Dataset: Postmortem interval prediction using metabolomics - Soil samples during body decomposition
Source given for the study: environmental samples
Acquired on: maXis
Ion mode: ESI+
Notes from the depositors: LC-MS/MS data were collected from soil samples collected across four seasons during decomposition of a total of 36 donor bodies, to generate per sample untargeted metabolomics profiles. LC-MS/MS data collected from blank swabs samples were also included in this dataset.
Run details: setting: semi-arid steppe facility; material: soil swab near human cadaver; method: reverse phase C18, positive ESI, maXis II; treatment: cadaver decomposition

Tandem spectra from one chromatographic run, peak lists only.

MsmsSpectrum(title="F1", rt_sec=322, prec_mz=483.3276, mz=np.array([114.1005,125.0669,145.1017,169.1343,180.1060,204.1193,277.1750,277.2128,295.2223,310.2135,313.2171,316.2010,365.2039,480.3575,481.1722,481.1952,481.2882,481.3644]), intensity=np.array([0.31,0.32,0.29,1.00,0.28,0.68,0.48,0.70,0.51,0.30,0.31,0.38,0.32,0.40,0.33,0.48,0.88,0.65]))

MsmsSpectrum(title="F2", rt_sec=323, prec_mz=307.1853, mz=np.array([121.0473,154.0737,169.1045,179.1141,182.0887,190.1140,191.1508,193.1233,223.1185,261.2204,262.2090,263.1886,288.1968,289.1709,290.2188,291.1924,305.2254,307.1885]), intensity=np.array([0.07,0.07,0.08,0.07,0.09,0.10,0.12,0.16,0.07,0.08,0.07,0.07,0.07,0.07,0.10,0.18,0.09,1.00]))

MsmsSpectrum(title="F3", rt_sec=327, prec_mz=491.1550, mz=np.array([105.0336,118.0914,127.1145,149.0608,150.0665,160.9951,197.0102,215.0106,334.0939,363.1577,371.0187,371.0791,389.1028,405.3484,475.1060,476.1134,488.3636,489.3385]), intensity=np.array([0.51,0.11,0.13,0.54,0.11,0.16,0.20,0.14,1.00,0.11,0.16,0.23,0.12,0.11,0.28,0.13,0.11,0.14]))

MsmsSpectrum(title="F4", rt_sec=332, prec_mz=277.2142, mz=np.array([81.0471,93.0705,95.0855,97.1016,107.0875,121.0981,137.1312,156.1346,159.1176,163.1497,173.1237,194.1537,196.1723,215.0500,253.1033,259.2123,271.1208,277.2115]), intensity=np.array([0.11,0.20,0.21,0.11,0.10,0.18,0.11,0.11,0.15,0.14,0.13,0.10,0.12,0.12,0.13,0.14,0.13,1.00]))

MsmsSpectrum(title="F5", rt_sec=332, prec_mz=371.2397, mz=np.array([100.0407,115.0847,125.0956,125.1319,131.1104,189.1129,227.1181,245.2306,254.1403,263.2337,264.2316,295.2336,351.2414,352.2528,353.2328,355.2126,369.2497,371.2431]), intensity=np.array([0.12,0.23,0.13,0.12,0.12,0.15,0.10,0.12,0.12,0.11,0.18,0.10,0.18,0.17,0.10,0.10,0.23,1.00]))

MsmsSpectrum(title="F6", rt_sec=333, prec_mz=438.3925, mz=np.array([128.1477,150.1228,161.1316,166.0237,205.1376,252.2343,253.2439,280.0991,282.1858,282.2138,297.2288,340.1678,391.2267,394.2643,436.2759,436.3195,436.3737,438.3945]), intensity=np.array([0.12,0.04,0.03,0.03,0.04,0.04,0.04,0.04,0.04,0.04,0.04,0.03,0.05,0.03,0.07,0.05,0.04,1.00]))

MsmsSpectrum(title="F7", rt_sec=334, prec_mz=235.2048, mz=np.array([95.0782,97.0982,107.0883,109.0547,109.1056,121.1048,122.0990,133.0927,133.1115,147.1182,151.0984,175.1449,176.1473,177.1531,189.1657,217.1667,217.1922,235.2023]), intensity=np.array([0.05,0.05,0.09,0.04,0.06,0.08,0.06,0.04,0.07,0.08,0.05,0.07,0.04,0.07,0.08,0.06,0.18,1.00]))

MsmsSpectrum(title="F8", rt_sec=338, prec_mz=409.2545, mz=np.array([105.0700,150.1183,255.1120,269.1331,291.1538,293.1794,321.1666,322.1454,322.1733,391.2498,392.2805,407.1374,407.2034,407.2400,407.2867,407.3204,407.3639,409.2563]), intensity=np.array([0.03,0.03,0.04,0.04,0.03,0.03,0.34,0.04,0.08,0.06,0.03,0.03,0.06,0.06,0.06,0.03,0.03,1.00]))

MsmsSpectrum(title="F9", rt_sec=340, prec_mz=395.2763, mz=np.array([100.0629,150.0578,189.1155,206.1544,245.0754,253.1679,275.1447,303.2335,304.1881,359.2987,375.3168,376.3007,378.2941,380.3185,393.2594,393.3317,393.3647,395.2750]), intensity=np.array([0.02,0.02,0.01,0.01,0.01,0.02,0.01,0.03,0.01,0.02,0.01,0.02,0.01,0.02,0.24,0.02,0.02,1.00]))

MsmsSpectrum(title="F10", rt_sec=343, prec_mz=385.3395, mz=np.array([84.0777,125.0951,141.1255,147.1144,149.0609,179.1424,215.1651,227.1218,229.1384,259.1417,277.2183,295.2264,322.3078,323.3091,351.2502,369.2626,383.3195,385.3409]), intensity=np.array([0.04,0.04,0.04,0.04,0.03,0.03,0.04,0.03,0.04,0.04,0.12,0.07,0.05,0.03,0.06,0.18,0.03,1.00]))

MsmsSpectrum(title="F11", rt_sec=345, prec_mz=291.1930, mz=np.array([83.0446,95.0461,109.1016,119.0750,133.0829,149.0933,177.0564,189.1131,193.1256,195.1051,201.1505,203.1385,219.1740,244.1067,257.2068,272.2290,275.2039,291.1944]), intensity=np.array([0.02,0.02,0.03,0.03,0.02,0.03,0.02,0.03,0.05,0.02,0.02,0.02,0.08,0.03,0.03,0.02,0.06,1.00]))

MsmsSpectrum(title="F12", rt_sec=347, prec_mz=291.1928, mz=np.array([99.0441,107.0806,109.0973,123.0839,125.0955,135.0734,151.1033,159.0961,165.0933,171.0878,209.1425,215.0218,229.1444,257.1766,265.2213,275.1951,289.2210,291.1922]), intensity=np.array([0.04,0.06,0.03,0.03,0.06,0.04,0.03,0.03,0.03,0.04,0.05,0.03,0.04,0.05,0.03,0.20,0.03,1.00]))

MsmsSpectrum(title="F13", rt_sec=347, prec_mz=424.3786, mz=np.array([100.1161,109.1005,137.0033,158.1177,180.9879,237.0433,246.1373,268.2173,269.2304,272.2318,277.1713,295.2234,301.0822,405.2868,422.2702,422.3025,422.3815,424.3792]), intensity=np.array([0.03,0.04,0.03,0.10,0.04,0.04,0.03,0.09,0.04,0.03,0.03,0.03,0.03,0.04,0.04,0.04,0.05,1.00]))

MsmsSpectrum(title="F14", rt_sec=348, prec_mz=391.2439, mz=np.array([95.0832,107.0897,113.0893,175.1501,233.0792,245.2247,263.2368,264.2353,303.2345,319.1914,337.2065,337.2603,355.2000,355.2806,356.2738,389.2554,389.2796,391.2432]), intensity=np.array([0.03,0.02,0.02,0.02,0.02,0.11,0.17,0.05,0.02,0.02,0.05,0.03,0.02,0.08,0.05,0.03,0.02,1.00]))

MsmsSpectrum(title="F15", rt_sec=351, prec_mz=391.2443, mz=np.array([117.0694,155.1355,176.0987,200.0206,228.1342,253.1813,260.1720,263.2360,304.2309,311.2661,320.2168,337.2726,351.1608,355.2833,356.2979,389.2647,389.4164,391.2462]), intensity=np.array([0.06,0.08,0.08,0.06,0.07,0.12,0.07,0.39,0.07,0.06,0.06,0.08,0.14,0.22,0.15,0.08,0.07,1.00]))

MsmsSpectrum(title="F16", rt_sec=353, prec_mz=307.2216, mz=np.array([95.0848,97.1045,106.0614,133.0856,137.1360,165.0992,176.0846,190.1567,191.1290,209.1597,227.1700,244.1583,245.2160,270.1708,279.2298,288.1850,289.2056,307.2220]), intensity=np.array([0.08,0.08,0.08,0.08,0.10,0.07,0.08,0.07,0.08,0.10,0.07,0.07,0.10,0.08,0.10,0.17,0.11,1.00]))

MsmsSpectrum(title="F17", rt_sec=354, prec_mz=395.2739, mz=np.array([100.0758,107.0835,109.0973,171.1174,224.2065,225.2029,233.2038,243.2100,279.2267,349.2355,359.2015,375.2565,376.2722,378.3101,393.1589,393.2583,393.3500,395.2735]), intensity=np.array([0.11,0.02,0.02,0.02,0.02,0.02,0.02,0.01,0.05,0.03,0.01,0.02,0.02,0.02,0.03,0.88,0.02,1.00]))

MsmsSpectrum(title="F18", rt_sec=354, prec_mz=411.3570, mz=np.array([84.0854,169.0316,169.0482,222.1476,224.1972,241.1017,279.2239,281.1374,295.1482,296.1419,300.1893,348.3132,364.3449,393.2602,394.2613,409.2366,409.2905,411.3581]), intensity=np.array([0.08,0.07,0.17,0.07,0.06,0.09,0.07,0.08,0.15,0.07,0.05,0.06,0.05,0.09,0.12,0.12,0.07,1.00]))

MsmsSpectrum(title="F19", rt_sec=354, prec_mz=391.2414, mz=np.array([95.0890,111.1104,139.0494,158.1458,180.1590,212.0854,231.1186,236.2229,263.2327,300.1893,303.2264,329.1365,351.1656,355.2822,389.1886,389.2504,389.3263,391.2463]), intensity=np.array([0.04,0.03,0.04,0.04,0.04,0.04,0.04,0.03,0.07,0.04,0.12,0.04,0.06,0.07,0.04,0.04,0.04,1.00]))

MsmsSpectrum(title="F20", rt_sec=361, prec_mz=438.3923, mz=np.array([107.0700,109.1015,140.0990,145.0830,158.1173,168.8640,189.1130,213.1149,251.1983,279.2364,282.2302,295.2284,361.2078,421.3135,436.2778,436.3322,436.3979,438.3933]), intensity=np.array([0.03,0.05,0.03,0.03,0.09,0.03,0.03,0.02,0.03,0.04,0.05,0.03,0.03,0.03,0.04,0.04,0.03,1.00]))

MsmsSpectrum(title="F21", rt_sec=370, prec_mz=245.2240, mz=np.array([93.0666,97.0990,107.0891,109.1044,112.1214,124.0943,133.0721,133.1021,135.1219,137.1320,161.1289,162.1359,175.1458,176.1645,190.1690,212.1184,226.1906,245.2230]), intensity=np.array([0.04,0.04,0.07,0.05,0.04,0.05,0.04,0.09,0.04,0.04,0.09,0.04,0.13,0.06,0.05,0.03,0.08,1.00]))

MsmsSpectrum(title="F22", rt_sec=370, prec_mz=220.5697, mz=np.array([105.0214,105.0388,109.0923,129.0901,137.0964,163.0704,163.9518,164.0829,164.9871,203.1764,204.0239]), intensity=np.array([0.13,0.18,0.19,0.19,0.19,1.00,0.16,0.21,0.18,0.15,0.18]))

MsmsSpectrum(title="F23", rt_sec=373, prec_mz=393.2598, mz=np.array([132.1014,178.1433,182.0774,239.1267,242.2111,245.2129,261.2231,277.2728,305.1638,311.2220,319.2715,335.1685,353.1682,375.2683,376.2560,377.3222,391.2427,393.2544]), intensity=np.array([0.08,0.05,0.04,0.07,0.05,0.04,0.05,0.06,0.15,0.05,0.05,0.08,0.08,0.05,0.05,0.05,0.08,1.00]))

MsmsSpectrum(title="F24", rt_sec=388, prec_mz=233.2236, mz=np.array([95.0584,107.0828,108.0908,119.0907,121.1021,135.1131,137.1381,149.1318,151.1384,216.1875,217.0896,233.2253]), intensity=np.array([0.05,0.09,0.09,0.04,0.24,0.08,0.05,0.07,0.06,0.05,0.06,1.00]))

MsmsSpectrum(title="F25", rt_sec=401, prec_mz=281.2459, mz=np.array([83.0902,95.0853,97.0995,109.1016,111.0816,111.1157,125.1274,139.1488,155.1426,163.1504,165.1256,175.1478,179.1416,181.1511,245.2259,263.2365,264.2345,281.2434]), intensity=np.array([0.12,0.36,0.33,0.16,0.12,0.37,0.14,0.13,0.19,0.19,0.13,0.23,0.17,0.12,0.48,1.00,0.14,0.70]))

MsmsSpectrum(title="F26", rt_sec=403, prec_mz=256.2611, mz=np.array([86.0620,102.0968,109.1016,132.1670,133.1057,159.1074,167.1500,172.1498,184.1505,199.1072,200.1377,200.1962,201.1681,201.1859,239.1221,251.2296,254.2285,256.2625]), intensity=np.array([0.02,0.01,0.01,0.01,0.01,0.01,0.01,0.02,0.01,0.02,0.02,0.10,0.01,0.01,0.01,0.01,0.01,1.00]))

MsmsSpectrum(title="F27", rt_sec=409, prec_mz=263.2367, mz=np.array([94.0696,99.0797,110.1040,119.0696,123.1229,161.1285,205.1920,245.2326,246.2202]), intensity=np.array([0.30,0.38,0.11,0.18,0.37,0.38,0.43,1.00,0.41]))

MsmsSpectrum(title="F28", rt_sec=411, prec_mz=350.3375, mz=np.array([88.1106,121.1031,135.1137,151.0974,152.1004,166.0547,179.1830,199.1771,212.1984,219.0191,245.2303,280.2631,303.2281,331.2820,333.2113,333.2973,334.3036,350.3403]), intensity=np.array([0.07,0.02,0.02,0.07,0.02,0.02,0.02,0.02,0.03,0.02,0.02,0.02,0.03,0.02,0.03,0.07,0.02,1.00]))

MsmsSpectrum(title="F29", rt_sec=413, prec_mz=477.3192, mz=np.array([167.0679,177.1078,178.0855,189.1016,207.0982,208.0946,235.1263,247.1287,248.1317,317.2041,335.1730,335.2198,336.2149,474.3459,474.3899,475.2968,475.3428,477.3170]), intensity=np.array([0.12,0.12,0.10,0.09,0.26,0.08,0.10,0.60,0.12,0.15,0.14,0.70,0.09,0.11,0.14,0.16,0.15,1.00]))

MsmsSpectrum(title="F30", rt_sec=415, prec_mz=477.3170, mz=np.array([183.0862,195.0957,197.0675,207.0780,207.0947,215.0174,247.1281,271.0788,283.1673,298.1560,317.2117,335.2141,336.2164,401.2118,457.3630,475.3311,475.3908,477.3187]), intensity=np.array([0.24,0.09,0.15,0.11,0.11,0.08,0.17,0.32,0.08,0.10,0.18,0.43,0.17,0.09,0.08,0.09,0.11,1.00]))

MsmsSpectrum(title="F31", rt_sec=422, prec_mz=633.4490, mz=np.array([207.1368,276.1993,277.0934,311.2578,335.2166,337.0498,337.1006,338.1077,355.2988,365.1360,391.2218,630.2364,630.4349,630.4958,631.3249,631.3860,631.4666,633.4533]), intensity=np.array([0.03,0.02,0.03,0.03,0.04,0.02,0.19,0.08,0.02,0.05,0.02,0.06,0.04,0.04,0.03,0.09,0.11,1.00]))

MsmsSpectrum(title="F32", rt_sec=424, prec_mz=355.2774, mz=np.array([90.0566,97.0975,100.0823,109.1035,135.1196,141.0781,166.1624,245.2216,261.2001,263.2333,265.2425,278.1707,331.3064,336.2918,337.3269,353.2168,353.2652,355.2754]), intensity=np.array([0.26,0.06,0.12,0.07,0.10,0.06,0.06,0.12,0.07,0.18,0.06,0.07,0.08,0.06,0.06,0.15,0.64,1.00]))

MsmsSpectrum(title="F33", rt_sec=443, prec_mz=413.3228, mz=np.array([97.0991,111.1096,119.0792,132.0975,141.0939,149.1138,160.1164,164.0897,173.1519,191.1647,226.1803,241.1683,279.2247,314.2771,394.3540,411.3361,411.3758,413.3211]), intensity=np.array([0.10,0.08,0.11,0.12,0.09,0.10,0.10,0.10,0.14,0.10,0.09,0.08,0.09,0.09,0.12,0.09,0.15,1.00]))

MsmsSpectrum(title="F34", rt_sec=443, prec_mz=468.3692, mz=np.array([95.0828,132.0979,154.1198,155.1099,169.0817,172.1224,188.1256,261.1167,267.1244,295.2304,336.2881,337.2816,378.3253,453.3046,453.3293,466.2928,466.3269,466.4005]), intensity=np.array([0.17,0.30,1.00,0.23,0.16,0.16,0.47,0.18,0.15,0.27,0.49,0.20,0.20,0.27,0.27,0.17,0.62,0.20]))

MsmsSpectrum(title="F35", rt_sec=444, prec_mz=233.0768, mz=np.array([121.1024,135.1096,160.1170,217.1078,233.0751]), intensity=np.array([0.08,0.06,0.09,0.07,1.00]))

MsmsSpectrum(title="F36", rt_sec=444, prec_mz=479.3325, mz=np.array([116.0694,123.0793,137.0550,168.1410,169.1430,183.0977,207.0980,208.1050,214.0656,221.1112,222.1193,295.2243,311.1826,325.1969,337.2305,477.2915,477.3366,479.3390]), intensity=np.array([0.31,0.28,0.16,0.16,0.14,0.31,1.00,0.15,0.15,0.66,0.18,0.16,0.13,0.31,0.22,0.23,0.19,0.73]))

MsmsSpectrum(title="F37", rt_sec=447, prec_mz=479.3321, mz=np.array([123.0726,161.1027,167.0618,168.0657,168.1465,183.0992,190.1239,199.1002,207.0961,208.1049,214.0848,325.2004,337.2278,363.3224,385.2270,477.3187,477.3471,479.3380]), intensity=np.array([0.10,0.16,0.10,0.09,0.09,0.18,0.10,0.11,1.00,0.17,0.12,0.18,0.18,0.16,0.09,0.20,0.20,0.55]))

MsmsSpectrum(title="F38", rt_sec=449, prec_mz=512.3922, mz=np.array([127.1426,128.1084,139.0780,156.0948,174.1135,191.1503,213.1093,230.1341,232.1343,339.2950,494.3283,494.3914,495.3802,496.4029,509.3169,509.4437,510.3489,510.3906]), intensity=np.array([0.40,0.70,0.32,0.70,0.35,0.46,0.81,0.45,0.35,0.54,0.53,1.00,0.51,0.43,0.62,0.33,0.65,0.87]))

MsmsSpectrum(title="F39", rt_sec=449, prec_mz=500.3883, mz=np.array([116.0737,121.1009,125.0902,170.1182,171.1272,189.1148,217.1054,244.1544,245.1409,313.2737,339.3049,340.2886,481.3509,482.3098,482.3799,483.3798,498.4061,500.3894]), intensity=np.array([0.10,0.08,0.09,0.73,0.14,0.11,0.23,0.18,0.09,0.54,0.09,0.12,0.19,0.12,1.00,0.32,0.14,0.11]))

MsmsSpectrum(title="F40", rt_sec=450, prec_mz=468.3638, mz=np.array([91.0552,101.0606,109.1024,133.0893,153.0947,154.1220,155.0799,155.1078,173.1145,188.1282,189.1414,279.2329,281.2442,295.2171,325.2122,336.2664,447.3264,452.3209]), intensity=np.array([0.06,0.07,0.05,0.06,0.06,1.00,0.07,0.08,0.12,0.69,0.07,0.07,0.09,0.07,0.06,0.07,0.05,0.08]))

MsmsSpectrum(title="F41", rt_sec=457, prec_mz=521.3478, mz=np.array([81.0708,118.0770,149.0942,158.1109,207.0601,268.1466,268.1726,283.2584,377.2644,489.0535,518.3140,518.3497,518.3852,518.4156,518.4355,519.2505,519.3519,521.3411]), intensity=np.array([0.04,0.04,0.04,0.04,0.04,0.05,0.04,0.06,0.05,0.04,0.04,0.05,0.06,0.05,0.06,0.05,0.22,1.00]))

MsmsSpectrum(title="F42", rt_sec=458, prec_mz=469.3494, mz=np.array([95.0839,109.1000,123.1121,159.1020,175.0898,187.0943,297.2268,339.2794,384.3396,449.3690,451.2574,453.3246,466.3005,467.2078,467.2722,467.3195,467.4055,469.3515]), intensity=np.array([0.08,0.09,0.05,0.11,0.11,0.05,0.05,0.13,0.06,0.06,0.05,0.06,0.05,0.05,0.06,0.16,0.06,1.00]))

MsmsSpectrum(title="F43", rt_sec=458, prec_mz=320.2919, mz=np.array([109.0992,137.0642,137.0962,145.0745,162.1248,217.1353,263.1625,289.2215,294.2889,301.2103,304.1895,318.2269,320.2918]), intensity=np.array([0.03,0.04,0.01,0.04,0.04,0.03,0.02,0.02,0.03,0.04,0.03,0.03,1.00]))

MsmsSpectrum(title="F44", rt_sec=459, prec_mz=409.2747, mz=np.array([122.1074,125.0569,125.1357,129.0924,130.0890,146.1038,146.1172,177.1147,199.1902,245.2272,252.1969,293.2050,317.2621,322.2780,406.2025,407.2784,407.3110,409.2729]), intensity=np.array([0.02,0.03,0.03,0.28,0.04,0.03,0.03,0.03,0.03,0.05,0.03,0.06,0.04,0.03,0.03,0.05,0.05,1.00]))

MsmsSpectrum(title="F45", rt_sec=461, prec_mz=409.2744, mz=np.array([78.0398,129.0932,130.0932,146.1180,149.1294,179.1389,182.1113,197.1337,245.1457,245.2278,253.1488,263.2395,293.2076,312.2550,321.2658,392.3365,393.2769,409.2796]), intensity=np.array([0.11,0.33,0.18,0.13,0.11,0.10,0.23,0.10,0.13,0.14,0.11,0.12,0.15,0.11,0.16,0.14,0.17,1.00]))

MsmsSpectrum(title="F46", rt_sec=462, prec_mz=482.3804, mz=np.array([86.0976,95.0875,119.0885,128.0733,132.1024,168.1058,168.1379,169.1439,202.1434,203.1300,339.2883,352.3208,465.3333,467.3624,479.3408,480.3495,480.3842,482.3781]), intensity=np.array([0.04,0.05,0.04,0.04,0.04,0.07,1.00,0.11,0.37,0.05,0.10,0.23,0.05,0.04,0.05,0.04,0.04,0.10]))

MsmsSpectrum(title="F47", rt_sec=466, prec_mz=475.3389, mz=np.array([133.1047,179.1487,193.0800,195.0372,195.0995,196.1025,217.1422,303.1915,303.2311,313.2727,314.2791,331.2901,442.3302,455.3707,473.3274,473.3763,473.4096,475.3396]), intensity=np.array([0.04,0.05,0.11,0.05,1.00,0.07,0.15,0.05,0.13,0.27,0.05,0.05,0.05,0.13,0.06,0.12,0.07,0.84]))

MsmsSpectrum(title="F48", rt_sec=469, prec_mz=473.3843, mz=np.array([95.0883,97.0999,125.0962,193.0893,195.0975,217.1033,217.1401,218.1448,239.2332,303.2217,313.2734,314.2732,455.3700,456.3141,456.3757,457.3723,471.3119,471.3594]), intensity=np.array([0.06,0.07,0.07,0.05,0.15,0.08,0.26,0.07,0.25,0.05,0.61,0.17,1.00,0.08,0.22,0.05,0.05,0.05]))

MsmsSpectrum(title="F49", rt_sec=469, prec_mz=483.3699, mz=np.array([97.0977,149.1419,155.1092,169.1376,173.1169,189.1209,199.1543,201.1013,201.1454,202.1137,243.2038,330.1077,339.2935,467.3748,480.3519,481.3494,481.3981,483.3721]), intensity=np.array([0.14,0.13,0.21,0.19,0.53,0.15,0.22,0.21,0.17,0.23,0.15,0.13,0.21,0.34,0.18,0.34,0.19,1.00]))

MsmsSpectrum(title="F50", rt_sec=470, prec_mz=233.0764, mz=np.array([85.0675,109.1093,121.0976,174.0835,175.0998,233.0764]), intensity=np.array([0.04,0.10,0.12,0.03,0.05,1.00]))

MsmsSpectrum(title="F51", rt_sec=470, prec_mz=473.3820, mz=np.array([129.0919,163.1217,195.0933,217.1409,237.1945,239.2395,265.2495,313.1650,313.2690,314.2712,455.3770,456.2973,456.3791,457.3840,470.3483,471.3465,471.3788,471.4199]), intensity=np.array([0.06,0.05,0.10,0.25,0.05,0.08,0.06,0.08,0.40,0.13,1.00,0.07,0.37,0.05,0.05,0.09,0.10,0.06]))

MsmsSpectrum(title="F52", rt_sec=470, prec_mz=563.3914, mz=np.array([207.1333,208.1379,249.1398,250.1458,251.1267,266.1459,267.1570,268.1600,298.1353,335.2134,337.2682,409.2377,560.3650,560.4228,561.3362,561.3962,561.4443,563.3962]), intensity=np.array([0.90,0.11,0.13,0.12,0.72,0.32,0.73,0.12,0.76,0.13,0.16,0.11,0.14,0.19,0.26,0.24,0.21,1.00]))

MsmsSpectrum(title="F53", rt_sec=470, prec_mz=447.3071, mz=np.array([105.0660,149.0845,167.0717,179.0636,201.0777,245.1410,259.0409,275.1966,277.1863,303.1532,303.2268,304.2350,430.3351,444.3569,445.2395,445.3067,445.3684,447.3130]), intensity=np.array([0.05,0.04,0.08,0.05,0.05,0.06,0.04,0.06,0.04,0.07,1.00,0.21,0.07,0.05,0.16,0.09,0.07,0.29]))

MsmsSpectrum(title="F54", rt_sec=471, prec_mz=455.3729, mz=np.array([110.1048,140.0672,163.1475,169.0530,199.1235,200.1300,216.1505,218.1281,295.2290,297.2810,308.2840,435.3747,436.2583,437.3307,439.3276,453.3188,453.3715,455.3662]), intensity=np.array([0.14,0.14,0.14,0.14,0.13,0.19,0.13,0.15,0.13,0.18,0.13,0.15,0.13,0.17,0.36,0.26,0.21,1.00]))

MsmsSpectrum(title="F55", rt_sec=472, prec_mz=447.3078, mz=np.array([123.0694,165.0953,167.0694,167.0987,183.0835,190.1614,206.1566,225.1490,297.2677,303.2305,304.2265,315.1067,317.2494,409.3359,445.1807,445.2283,445.3777,447.3076]), intensity=np.array([0.09,0.09,0.20,0.12,0.10,0.10,0.10,0.09,0.12,0.67,0.20,0.11,0.09,0.13,0.10,0.39,0.19,1.00]))

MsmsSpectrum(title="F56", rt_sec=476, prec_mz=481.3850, mz=np.array([121.1036,127.0581,199.1313,203.1275,207.1031,209.1075,226.1320,228.1494,259.1212,323.3013,396.2851,464.3727,466.3628,478.3604,479.2315,479.2903,479.3508,481.3885]), intensity=np.array([0.12,0.12,0.10,0.10,0.13,0.09,0.11,0.10,0.09,0.13,0.09,0.10,0.09,0.11,0.13,0.23,0.48,1.00]))

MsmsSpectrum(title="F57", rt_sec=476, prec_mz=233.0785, mz=np.array([176.0832,233.0811]), intensity=np.array([0.17,1.00]))

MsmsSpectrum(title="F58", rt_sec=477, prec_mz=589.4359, mz=np.array([173.1212,189.1179,193.0020,251.1617,257.0294,277.2150,279.2251,282.2610,291.1768,306.2017,307.2105,309.2060,335.2164,568.4280,586.4113,586.4612,587.4374,589.4388]), intensity=np.array([0.16,0.12,0.11,0.18,0.22,0.18,0.20,0.12,0.11,0.19,0.15,0.11,0.14,0.14,0.21,0.16,0.38,1.00]))

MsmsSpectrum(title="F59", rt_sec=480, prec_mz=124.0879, mz=np.array([123.0939,123.2375,124.0469,124.0862]), intensity=np.array([0.18,0.05,0.11,1.00]))

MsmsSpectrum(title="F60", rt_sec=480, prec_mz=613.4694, mz=np.array([155.1023,184.1314,275.1864,277.2140,281.2239,293.2097,297.2400,313.2202,316.2555,317.1707,335.2225,339.2937,425.3411,483.3721,595.3973,596.4504,611.4360,611.5604]), intensity=np.array([0.46,0.35,0.48,0.42,0.36,0.46,1.00,0.54,0.36,0.38,0.57,0.36,0.35,0.34,0.37,0.33,0.98,0.36]))

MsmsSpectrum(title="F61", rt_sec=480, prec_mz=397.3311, mz=np.array([97.0650,131.1203,157.1010,158.1105,159.1197,160.1280,216.1738,255.2092,256.2631,257.1544,350.2603,379.2364,379.3202,379.3512,395.2345,395.3119,395.3534,397.3273]), intensity=np.array([0.14,0.13,0.13,0.20,0.14,0.17,0.19,0.13,0.17,0.16,0.13,0.13,0.28,0.20,0.17,0.13,0.13,1.00]))

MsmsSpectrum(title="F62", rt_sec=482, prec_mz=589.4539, mz=np.array([109.0584,149.0461,277.2311,291.1965,291.2417,297.2363,305.2281,306.1825,308.1866,309.1791,310.2000,321.2382,429.3828,569.4283,571.4285,571.4752,586.4294,587.3893]), intensity=np.array([0.30,0.26,0.37,1.00,0.38,0.26,0.27,0.30,0.41,0.27,0.72,0.36,0.26,0.32,0.30,0.44,0.35,0.78]))

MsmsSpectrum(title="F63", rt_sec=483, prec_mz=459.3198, mz=np.array([137.0616,151.0645,175.1092,181.0824,190.1550,194.1497,197.1592,205.1747,303.2314,304.2310,409.3215,414.2838,423.3347,441.3227,457.3162,457.3521,457.3789,459.3223]), intensity=np.array([0.02,0.02,0.02,0.02,0.02,0.02,0.03,0.02,0.15,0.03,0.02,0.02,0.02,0.02,0.02,0.04,0.05,1.00]))

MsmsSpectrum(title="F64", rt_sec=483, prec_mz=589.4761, mz=np.array([175.1478,230.1449,274.1849,277.2238,291.1993,292.1907,293.1987,309.2079,310.1996,477.3979,571.4379,571.4882,572.4771,586.4464,587.3781,587.4211,587.4565,589.4763]), intensity=np.array([0.07,0.07,0.09,0.10,0.08,0.17,0.09,0.08,0.24,0.07,0.08,0.07,0.07,0.08,0.10,0.19,0.16,1.00]))

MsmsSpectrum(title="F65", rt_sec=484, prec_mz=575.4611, mz=np.array([95.0828,99.0800,107.0848,173.1138,179.1413,189.1118,257.0288,259.2008,263.2354,277.2146,278.2180,279.2312,293.1967,295.2260,296.2300,403.3545,557.4453,573.3712]), intensity=np.array([0.10,0.12,0.09,0.19,0.11,0.27,0.12,0.10,0.36,0.83,0.10,0.13,0.12,1.00,0.18,0.11,0.15,0.12]))

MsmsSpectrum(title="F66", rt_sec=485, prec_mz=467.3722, mz=np.array([95.0782,109.1040,182.0856,186.1878,209.1218,211.1330,214.1851,241.1999,246.1551,314.2746,323.2800,369.2475,430.3386,451.3578,465.2717,465.3390,465.4145,467.3751]), intensity=np.array([0.25,0.66,0.21,0.23,0.34,0.18,0.18,0.18,0.19,0.18,0.18,0.21,0.18,0.26,0.21,0.49,0.24,1.00]))

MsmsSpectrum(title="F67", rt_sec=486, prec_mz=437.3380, mz=np.array([96.0450,121.0952,122.0969,157.0691,169.1290,184.0708,191.1746,204.1867,229.1066,302.2364,312.2207,333.2330,404.3629,419.2825,419.3698,435.2984,435.3876,437.3382]), intensity=np.array([0.08,0.06,0.07,0.07,0.07,0.09,0.06,0.07,0.07,0.06,0.07,0.07,0.06,0.09,0.06,0.09,0.11,1.00]))

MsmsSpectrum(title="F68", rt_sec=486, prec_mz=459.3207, mz=np.array([141.0926,175.1184,201.1019,201.1149,217.1979,243.2043,283.2269,289.2058,297.2773,303.2263,321.2607,343.2519,420.2587,439.3411,440.3512,441.3726,457.3628,459.3242]), intensity=np.array([0.09,0.10,0.13,0.12,0.09,0.10,0.09,0.09,0.29,0.09,0.09,0.09,0.10,0.24,0.10,0.09,0.36,1.00]))

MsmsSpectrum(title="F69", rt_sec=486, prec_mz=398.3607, mz=np.array([86.0978,97.0701,101.0604,102.0907,132.1037,133.1032,139.1113,159.1146,172.1135,201.1345,240.2434,291.2796,297.2355,339.2639,365.3449,370.3399,380.3878,396.3564]), intensity=np.array([0.50,0.73,0.49,0.49,1.00,0.52,0.57,0.82,0.50,0.54,0.51,0.48,0.52,0.56,0.53,0.61,0.49,0.69]))

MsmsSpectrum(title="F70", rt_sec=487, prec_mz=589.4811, mz=np.array([159.1114,249.1118,264.2022,277.2155,279.2027,291.2425,295.2249,309.2131,310.2022,335.1765,429.3534,473.3881,478.3781,572.4339,573.4490,586.3982,587.3890,589.4784]), intensity=np.array([0.06,0.10,0.07,0.08,0.07,0.07,0.09,0.07,0.12,0.07,0.07,0.08,0.08,0.08,0.08,0.08,0.27,1.00]))

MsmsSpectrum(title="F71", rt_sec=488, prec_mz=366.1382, mz=np.array([111.1146,123.0616,137.0989,149.0655,161.1242,167.1853,192.1417,241.1871,241.2062,243.0803,243.0964,291.2797,331.3218,348.3100,349.2647,364.1900,364.2351,366.1433]), intensity=np.array([0.13,0.17,0.07,0.12,0.11,0.10,0.12,0.09,0.10,0.12,0.16,0.09,0.08,0.11,0.08,0.10,0.07,1.00]))

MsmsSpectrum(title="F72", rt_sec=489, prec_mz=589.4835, mz=np.array([207.1388,226.1578,235.2490,249.0662,249.1067,275.1992,277.2130,288.1951,291.1902,295.2184,306.1967,309.2220,317.2105,477.3987,571.4791,587.3147,587.3989,587.4761]), intensity=np.array([0.15,0.14,0.13,0.16,0.58,0.14,0.15,0.15,0.14,0.19,0.19,0.36,0.14,0.22,0.23,0.21,1.00,0.19]))

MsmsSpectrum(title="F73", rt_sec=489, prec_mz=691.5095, mz=np.array([209.0735,236.1669,279.2188,311.2429,337.2394,365.1352,366.1469,382.2848,394.2621,409.2475,410.2548,505.3494,621.4306,688.3962,688.4818,688.5583,689.4906,691.5098]), intensity=np.array([0.03,0.03,0.03,0.02,0.02,0.03,0.02,0.03,0.03,0.04,0.04,0.03,0.03,0.03,0.11,0.03,0.27,1.00]))

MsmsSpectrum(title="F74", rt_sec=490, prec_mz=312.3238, mz=np.array([107.0875,117.0618,145.0879,153.0933,173.1098,185.1179,255.2718,256.2442,295.2262,295.8557,310.3087,312.3229]), intensity=np.array([0.09,0.02,0.14,0.05,0.10,0.12,0.10,0.04,0.05,0.05,0.21,1.00]))
